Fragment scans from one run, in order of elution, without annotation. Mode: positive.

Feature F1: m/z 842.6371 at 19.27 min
783.554:100 784.674:96 659.655:11 657.705:3

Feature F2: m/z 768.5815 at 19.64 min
184.113:100 185.025:19 527.385:8 526.392:4 709.567:3

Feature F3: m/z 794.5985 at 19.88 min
184.074:100 735.569:80 185.024:15 611.580:13 527.383:7 526.410:4

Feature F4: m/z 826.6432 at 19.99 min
767.646:100 768.772:34 184.145:19 809.061:14 462.515:14 643.640:13 464.387:11 790.772:9 766.637:9 791.661:9 795.882:7 808.157:6 546.839:6 809.842:5 794.795:5 463.427:5 685.674:5 283.320:4 720.762:4 796.757:4 765.739:4 367.066:3 677.523:3 818.003:3

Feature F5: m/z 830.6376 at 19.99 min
184.074:100 647.566:73 647.430:29 146.982:27 771.563:15 646.550:14 162.955:9 731.497:6 185.075:6 95.972:5 296.028:5 413.314:5 475.857:4 701.644:4 363.212:4 135.845:4 655.898:4 539.422:4 753.393:4 171.849:4

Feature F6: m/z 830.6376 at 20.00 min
771.632:100 772.705:19 647.661:10 770.679:6 790.678:6 794.655:5 813.656:4 184.047:3

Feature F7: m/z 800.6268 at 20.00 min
184.067:100 185.048:20 770.990:16 771.660:11 741.615:11 464.380:10 742.640:8 490.527:7 676.668:6 186.089:5 782.953:4

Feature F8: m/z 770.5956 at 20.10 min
184.063:100 185.043:20 186.039:5

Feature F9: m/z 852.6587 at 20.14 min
735.739:100 793.759:79 794.691:51 792.875:22 734.708:21 835.731:15 816.913:11 478.423:10 711.746:9 820.878:9 302.214:8 817.753:8 490.431:8 834.761:7 833.799:6 479.455:6 488.805:6 807.746:5 814.775:5 832.347:5 806.727:4 597.619:4 610.356:4 738.552:4 699.924:4 257.229:4 808.862:4 756.492:4

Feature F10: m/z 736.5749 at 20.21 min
184.073:100 185.077:25 186.078:10 125.000:3

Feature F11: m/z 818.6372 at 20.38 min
760.706:100 759.761:13 184.074:10 689.925:5 761.328:4 676.955:4 801.840:4 677.847:4

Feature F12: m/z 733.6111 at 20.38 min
184.073:100 185.077:27 186.078:11

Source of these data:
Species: Homo sapiens
Instrument: LTQ Velos ETD
Sample: material: blood plasma; clinical group: reference population, no known metabolic disease; method: LC-MS/MS lipidomics positive mode
Study: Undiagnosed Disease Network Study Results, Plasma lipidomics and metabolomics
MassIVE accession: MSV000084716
